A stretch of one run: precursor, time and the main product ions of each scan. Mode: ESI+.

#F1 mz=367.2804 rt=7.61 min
> 30 %: 367.2856 | 10–30 %: 164.1517 | ≤ 10 %: 85.0656, 95.0815, 109.1019, 135.1160, 139.1227, 161.1333, 191.1780, 227.0900, 239.1114, 280.2581, 298.3051, 306.2857, 321.9287, 365.2956

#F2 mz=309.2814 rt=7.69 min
> 30 %: 309.2784 | 10–30 %: 91.0561, 93.0732 | ≤ 10 %: 99.0435, 109.1023, 133.0871, 137.0575, 149.1307, 160.1300, 195.1755, 209.1862

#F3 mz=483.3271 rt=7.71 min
> 30 %: 481.3521, 483.3313 | 10–30 %: 276.1552, 299.0669, 476.8577 | ≤ 10 %: 87.0481, 93.0711, 133.0596, 155.1483, 160.0728, 167.1778, 276.9547, 304.3065, 313.2702, 329.8450, 361.3123, 374.2823, 405.1876, 423.3387, 443.1142, 480.3547, 481.1834

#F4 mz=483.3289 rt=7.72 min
> 30 %: 481.3479, 483.3285 | ≤ 10 %: 90.0625, 92.1001, 118.0977, 119.0848, 135.1018, 144.0992, 163.1461, 181.1907, 199.1721, 201.0683, 258.2255, 333.9480, 336.2366, 361.3584, 411.2173, 434.0224, 441.2591, 477.2732, 480.3396, 481.5600

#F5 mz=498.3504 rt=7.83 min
> 30 %: 311.2962 | 10–30 %: 89.0599, 133.0858, 177.1112, 312.2978 | ≤ 10 %: 87.0442, 124.0805, 313.2985, 495.3261, 495.8309, 498.3484

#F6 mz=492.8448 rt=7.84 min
> 30 %: 311.2954 | 10–30 %: 89.0592, 312.3023 | ≤ 10 %: 87.0432, 133.0880, 155.0973, 177.1111, 221.1390, 297.2809

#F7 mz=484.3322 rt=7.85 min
> 30 %: 311.2951 | 10–30 %: 312.2974 | ≤ 10 %: 89.0634, 90.0636, 97.0988, 109.1016, 117.0903, 133.0879, 166.0915, 177.1189, 267.2659, 321.7515

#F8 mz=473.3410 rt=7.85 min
> 30 %: 311.2944 | 10–30 %: 89.0588, 133.0854, 312.2993 | ≤ 10 %: 83.0858, 87.0452, 95.0847, 177.1115, 221.1380

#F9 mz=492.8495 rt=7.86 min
> 30 %: 311.2950 | 10–30 %: 89.0598, 133.0870, 177.1123, 312.2989 | ≤ 10 %: 155.0979, 199.1232, 221.1342

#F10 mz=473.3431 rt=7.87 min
> 30 %: 133.0858, 311.2954 | 10–30 %: 89.0600, 177.1119, 312.2998 | ≤ 10 %: 95.0857, 117.0919, 221.1371, 471.3341

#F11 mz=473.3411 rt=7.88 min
> 30 %: 311.2959 | 10–30 %: 89.0588, 133.0868, 177.1118, 312.2998 | ≤ 10 %: 85.1005, 87.0433, 102.0663, 221.1370, 267.2701, 313.3021, 471.3328

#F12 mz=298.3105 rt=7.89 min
> 30 %: 256.2628, 298.3133 | 10–30 %: 257.2663 | ≤ 10 %: 83.0865, 95.0505, 124.0847, 128.1078, 156.1364, 210.2192, 239.2406, 282.2875

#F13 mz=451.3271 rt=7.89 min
> 30 %: 133.0855, 311.2962 | 10–30 %: 89.0591, 177.1101, 312.2971 | ≤ 10 %: 87.0462, 98.9842, 102.0668, 123.1143, 131.0686, 175.0956, 183.1746, 199.1253, 221.1417, 249.2592, 267.2726, 353.2298

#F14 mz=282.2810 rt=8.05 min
> 30 %: 282.2808 | 10–30 %: 89.0550, 257.8797 | ≤ 10 %: 95.0856, 110.0964, 111.1160, 121.0967, 195.1750, 226.8951, 242.2681, 259.8959

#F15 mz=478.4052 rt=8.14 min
> 30 %: 311.2946 | 10–30 %: 312.2975 | ≤ 10 %: 313.3009, 417.3524, 461.3816

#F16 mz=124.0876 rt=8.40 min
> 30 %: 124.0875 | ≤ 10 %: 90.7103

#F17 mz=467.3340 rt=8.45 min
> 30 %: 467.3362 | ≤ 10 %: 98.9813, 109.1054, 121.1000, 125.1351, 127.1110, 135.1135, 200.0095, 222.1038, 225.0590, 227.1953, 267.1437, 307.8958, 311.3036, 313.2498, 403.3651, 424.3398, 446.3688, 464.3639, 465.3635

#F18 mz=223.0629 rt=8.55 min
> 30 %: 177.9540, 178.9632, 209.0111, 212.0012, 223.0649

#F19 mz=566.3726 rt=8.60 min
> 30 %: 566.3769 | 10–30 %: 175.1373, 177.1173, 227.2000, 282.2813, 310.3135, 311.3102, 564.3942 | ≤ 10 %: 83.0878, 109.1344, 117.0525, 151.1110, 179.1254, 233.1809, 256.2329, 283.2658, 284.2704, 299.3072, 327.3398, 328.3452, 549.4478, 563.3739

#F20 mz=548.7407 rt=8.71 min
> 30 %: 117.0927, 175.1324, 227.2000, 311.2917 | 10–30 %: 99.0803, 146.1167, 199.1673, 204.1547, 233.1756, 262.2078, 291.2173 | ≤ 10 %: 77.0617, 87.0447, 137.1019, 198.9075, 291.1506, 297.2610, 298.3549, 407.2997, 447.7711, 535.4687, 546.4886

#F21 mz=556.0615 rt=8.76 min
> 30 %: 117.0908, 553.4073, 554.4134 | 10–30 %: 81.0312, 175.1326, 186.1250, 233.1744, 291.2190 | ≤ 10 %: 87.0433, 117.0627, 157.1259, 195.1401, 204.1497, 215.1424, 227.1968, 234.1787, 273.1904, 279.2351, 313.2012, 349.2585, 371.2418, 553.3434

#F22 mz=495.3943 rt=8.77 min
> 30 %: 98.9842 | 10–30 %: 267.1695, 436.3621, 457.3305 | ≤ 10 %: 97.1019, 116.9923, 121.0158, 129.0532, 203.1322, 264.0767, 267.1929, 283.1798, 283.2683, 286.1914, 290.7917, 311.1818, 389.2827, 435.3343, 435.3777, 458.3504, 493.2195, 493.5361

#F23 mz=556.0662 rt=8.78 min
> 30 %: 81.0306, 117.0908, 175.1340, 186.1227, 553.4131 | 10–30 %: 108.0843, 115.0786, 124.0866, 166.1269, 227.1997, 233.1749, 291.2205, 554.4117 | ≤ 10 %: 99.0806, 146.1202, 159.1363, 171.1292, 291.7216, 357.2599, 361.2494, 488.3267, 509.4053

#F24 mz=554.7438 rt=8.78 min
> 30 %: 117.0904, 175.1322, 186.1212, 233.1734 | 10–30 %: 146.1108, 215.1449, 215.1674, 255.1516, 256.1641, 317.2568, 487.3288 | ≤ 10 %: 89.0532, 99.0800, 122.0934, 145.0987, 171.1371, 187.1538, 231.1552, 273.1812, 368.2803, 445.2396, 552.0579

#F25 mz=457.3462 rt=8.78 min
> 30 %: 457.3479 | 10–30 %: 455.3385 | ≤ 10 %: 121.1004, 133.0869, 156.1126, 215.1223, 223.1439, 317.0285, 335.2776, 368.8668, 404.9986, 437.2343, 454.4535

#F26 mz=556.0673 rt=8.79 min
> 30 %: 117.0925, 175.1324, 186.1248, 233.1772, 244.1688, 553.4110 | 10–30 %: 81.0306, 87.0441, 99.0830, 108.0872, 118.0954, 176.1318, 193.1388, 206.1360, 215.1410, 227.2019, 273.1905, 274.1920, 283.1896, 291.2219, 389.2501, 554.4244

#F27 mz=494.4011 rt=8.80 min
> 30 %: 98.9841, 267.1701, 435.3586 | ≤ 10 %: 90.9745, 99.0822, 116.9965, 118.9983, 137.0239, 157.1216, 301.1829, 435.3052, 436.3650, 437.3509, 457.3535, 492.5542, 494.4069

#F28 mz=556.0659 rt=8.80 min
> 30 %: 117.0902, 175.1325, 186.1244 | 10–30 %: 81.0306, 115.0737, 215.1468, 227.2015, 233.1739, 553.3997 | ≤ 10 %: 98.9847, 99.0832, 108.0862, 124.0885, 191.2180, 204.1504, 244.1632, 250.9636, 291.2134, 302.7074, 350.2643, 447.2956, 554.4327

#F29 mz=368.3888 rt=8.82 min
> 30 %: 368.3917 | 10–30 %: 200.2023 | ≤ 10 %: 95.0842, 147.1187, 158.1587, 162.9081, 183.1819, 189.1603, 256.2706, 275.2490, 278.1337, 352.3636, 366.3622

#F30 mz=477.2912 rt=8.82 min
> 30 %: 98.9841 | 10–30 %: 267.1721, 435.3600 | ≤ 10 %: 436.3670

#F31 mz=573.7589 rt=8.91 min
> 30 %: 117.0908, 175.1324 | 10–30 %: 115.0751, 186.1266, 227.1994, 233.1716, 244.1656, 291.2175, 570.3989, 571.3818, 571.4274 | ≤ 10 %: 81.0354, 137.1314, 138.0601, 142.0924, 146.0980, 151.1116, 157.1199, 159.1375, 199.1687, 215.1454, 279.2218

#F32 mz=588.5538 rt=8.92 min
> 30 %: 87.0425, 115.0740, 117.0917, 147.1184, 227.2008, 475.1824, 558.0150, 585.3890, 588.5551 | 10–30 %: 131.0866, 135.1155, 154.1258, 166.1289, 174.9821, 186.1388, 215.1468, 291.2171, 306.9335, 470.3322, 531.2318, 532.2553, 586.3486

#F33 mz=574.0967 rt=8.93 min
> 30 %: 117.0897, 175.1315, 186.1237, 204.1552 | 10–30 %: 79.0680, 81.0306, 99.0783, 107.0859, 146.1106, 203.1261, 215.1454, 227.2021, 233.1788, 271.2027, 282.2011, 291.2159, 571.4177 | ≤ 10 %: 157.0992, 329.1974, 349.2559, 447.3001, 572.4177

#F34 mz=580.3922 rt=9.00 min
> 30 %: 580.3853 | 10–30 %: 81.0310, 89.0584, 117.0917, 133.0862, 175.1342, 176.1326, 186.1261, 227.1971, 255.2323, 282.2819, 283.2845, 302.2096, 310.3186, 324.2862, 331.2199, 341.3149, 438.2892, 578.4167 | ≤ 10 %: 299.3030, 325.2888, 561.4745

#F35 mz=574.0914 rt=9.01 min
> 30 %: 117.0919, 175.1323, 233.1758 | 10–30 %: 81.0302, 133.0851, 135.1178, 146.1125, 166.1260, 186.1248, 195.8042, 215.1246, 215.1491, 227.2000, 244.1657, 273.1973, 571.4091, 572.4124 | ≤ 10 %: 221.1615, 257.1692, 320.7348, 331.2398, 398.2802

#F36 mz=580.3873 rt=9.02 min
> 30 %: 578.4120, 580.3895 | 10–30 %: 99.0812, 198.9086, 228.2013, 244.1658, 255.2303, 282.2754, 283.2709, 310.3112, 324.2886, 371.2366, 569.9100 | ≤ 10 %: 117.0902, 138.1430, 146.1126, 186.1224, 248.8317, 273.1859, 279.1927, 306.2773, 377.2104

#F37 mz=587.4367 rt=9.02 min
> 30 %: 117.0890, 157.1237, 175.1342, 204.8311, 233.1755, 349.2623, 363.0516, 419.1159, 475.1833, 585.3656, 585.4025, 585.4615 | 10–30 %: 83.0506, 87.0457, 108.8762, 109.1038, 176.1361, 204.0545, 280.8291, 311.2923, 393.9613, 523.2642

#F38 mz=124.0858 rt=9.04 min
> 30 %: 124.0865 | ≤ 10 %: 83.0620, 91.1998

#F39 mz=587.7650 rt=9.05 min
> 30 %: 117.0885, 175.1280 | 10–30 %: 88.0475, 103.0372, 115.0709, 128.1147, 146.1137, 176.1254, 199.1275, 204.1516, 233.1722, 315.2865, 531.2401, 584.4483, 585.3912 | ≤ 10 %: 99.0775, 171.1450, 177.0935, 291.2130, 296.2483, 345.7319, 483.3471

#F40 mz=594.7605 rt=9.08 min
> 30 %: 81.0309, 117.0900, 175.1351, 186.1215 | 10–30 %: 99.0785, 101.0576, 166.1299, 215.1379, 233.1726, 244.1744, 291.2216, 299.0624, 310.3061, 311.2908, 311.3152, 327.3379, 329.7343, 434.3060, 455.2332 | ≤ 10 %: 115.0774, 371.2332, 591.5934

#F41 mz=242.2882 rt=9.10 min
> 30 %: 85.1013, 137.1361 | 10–30 %: 81.0717, 125.9640, 186.2201

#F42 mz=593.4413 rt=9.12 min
> 30 %: 117.0907, 175.1336, 186.1234, 233.1746 | 10–30 %: 81.0311, 99.0822, 118.0936, 146.1113, 204.1566, 234.1830, 273.1896, 311.3049, 349.2654 | ≤ 10 %: 87.0418, 215.1445, 234.8430, 292.2167, 310.3126, 355.0659, 505.3324, 563.3829, 591.4128

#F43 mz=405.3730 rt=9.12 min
> 30 %: 405.3675 | 10–30 %: 89.0577, 98.9746, 116.9969, 150.1366, 256.2396, 284.2774, 403.3471 | ≤ 10 %: 83.0821, 124.0503, 138.0678, 193.1948, 253.1864, 255.2329, 390.1178, 402.3560

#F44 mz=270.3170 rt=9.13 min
> 30 %: 270.3186 | 10–30 %: 85.1010 | ≤ 10 %: 251.1253

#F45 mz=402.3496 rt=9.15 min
> 30 %: 137.0623, 402.3485 | 10–30 %: 83.0868, 124.0508, 138.0696, 177.0962, 400.2923 | ≤ 10 %: 109.0676, 121.0618, 133.0779, 136.0374, 136.0526, 139.0727, 150.0746, 161.1491, 178.0830, 191.0997, 230.1568, 355.1908, 355.3063, 388.3412, 400.2119

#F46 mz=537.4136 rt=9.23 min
> 30 %: 282.2837, 537.4153 | 10–30 %: 87.0453, 198.9046, 223.0604, 281.2963, 283.2803, 299.3081, 449.2205 | ≤ 10 %: 97.1017, 146.1419, 203.0275, 254.9825, 271.3250, 298.2765, 299.0629, 300.2987, 319.2109, 350.0814, 372.1041, 489.2241, 535.1849

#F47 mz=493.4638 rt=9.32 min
> 30 %: 98.9834, 267.1749, 435.3560 | 10–30 %: 84.0903, 99.1184, 116.9926, 121.1027, 233.2295, 255.2555, 256.2532, 459.8135, 476.4712, 493.4612 | ≤ 10 %: 135.1158, 137.1286, 237.2215, 319.7913, 345.1547, 363.3556, 473.4277, 475.4570, 491.4693

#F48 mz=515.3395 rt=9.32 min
> 30 %: 84.0442, 98.9847, 111.1136, 171.1373, 172.8599, 190.9046, 205.1080, 255.2312, 263.2540, 285.0107, 313.2021, 353.2351, 373.1829, 409.1505, 461.3736, 469.2714, 469.3177, 495.3869, 512.3544, 512.3994, 512.5081, 513.4213

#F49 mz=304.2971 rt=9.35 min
> 30 %: 304.2996 | 10–30 %: 80.0478, 88.0752, 302.3120

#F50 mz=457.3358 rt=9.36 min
> 30 %: 457.3396 | 10–30 %: 283.2712, 389.1469, 398.2454 | ≤ 10 %: 163.0624, 188.1524, 275.1043, 311.3007, 353.2357, 383.3659, 416.3805, 455.3441

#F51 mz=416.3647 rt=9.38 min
> 30 %: 151.0752, 416.3655 | 10–30 %: 150.0696, 152.0798, 191.1080 | ≤ 10 %: 119.0875, 123.0805, 165.0863, 177.0913, 192.1098, 205.1219, 206.1282

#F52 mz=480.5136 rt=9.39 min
> 30 %: 98.9837, 480.5178 | 10–30 %: 267.1667 | ≤ 10 %: 87.0446, 142.9482, 153.1723, 167.0679, 204.1081, 257.2633, 257.8510, 258.7373, 268.1784, 283.1775, 283.2634, 319.3167, 323.9095, 334.2389, 435.3714, 436.3589, 437.0428, 437.2352, 478.4077

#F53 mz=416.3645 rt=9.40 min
> 30 %: 151.0753, 416.3655 | 10–30 %: 150.0682, 191.1078 | ≤ 10 %: 85.1023, 123.0795, 135.0784, 152.0804, 163.1139, 164.0863, 165.0935, 177.0910, 192.1147, 205.1241, 206.1263, 219.1326, 397.3485

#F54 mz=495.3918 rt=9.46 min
> 30 %: 98.9833 | 10–30 %: 116.9933, 267.1678, 435.3621, 457.3360 | ≤ 10 %: 80.9735, 163.1612, 186.1845, 195.1198, 221.1573, 246.8074, 256.2318, 257.2519, 393.3774, 426.7997, 435.3179, 436.3607, 453.3293, 458.3723, 492.3249, 493.2220, 493.3203

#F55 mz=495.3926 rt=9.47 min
> 30 %: 98.9844 | 10–30 %: 267.1727, 435.3614 | ≤ 10 %: 80.9472, 80.9704, 89.0636, 157.1199, 158.9657, 187.0434, 231.2135, 243.2334, 253.0950, 270.3307, 308.3307, 326.2490, 435.3113, 453.3265, 457.3437, 477.8204, 479.3868, 492.5531, 493.2157

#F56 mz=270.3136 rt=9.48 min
> 30 %: 83.0868, 211.0958, 268.2454

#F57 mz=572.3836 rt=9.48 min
> 30 %: 89.0529, 139.0579, 148.1249, 156.9751, 161.1341, 171.1420, 199.1357, 227.2045, 279.2206, 281.0053, 313.1963, 334.2592, 390.3614, 499.8737, 512.0211, 553.4187, 562.1185, 569.2765, 569.3992, 569.4426, 569.5560, 570.4114

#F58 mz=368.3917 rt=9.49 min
> 30 %: 368.3883 | 10–30 %: 108.0867, 282.3144 | ≤ 10 %: 107.0819, 324.1160, 349.3130, 355.0710, 366.1238

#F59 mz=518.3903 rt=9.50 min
> 30 %: 84.0445, 515.3588, 516.3618 | 10–30 %: 85.0471, 98.9833, 435.3490, 479.3211, 515.3099 | ≤ 10 %: 159.1126, 175.0930, 221.1319, 224.0674, 224.1763, 239.0936, 267.1794, 270.2809, 284.2478, 311.1808, 311.2983, 328.2376, 458.2722, 479.3643

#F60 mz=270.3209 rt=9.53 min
> 30 %: 99.1178, 138.0956, 171.0705

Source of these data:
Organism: Homo sapiens
Instrument: maXis
Study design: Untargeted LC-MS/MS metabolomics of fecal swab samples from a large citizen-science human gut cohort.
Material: feces
Extract: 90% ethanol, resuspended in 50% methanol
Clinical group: healthy
Project: AmericanGut3K dataset
Accession: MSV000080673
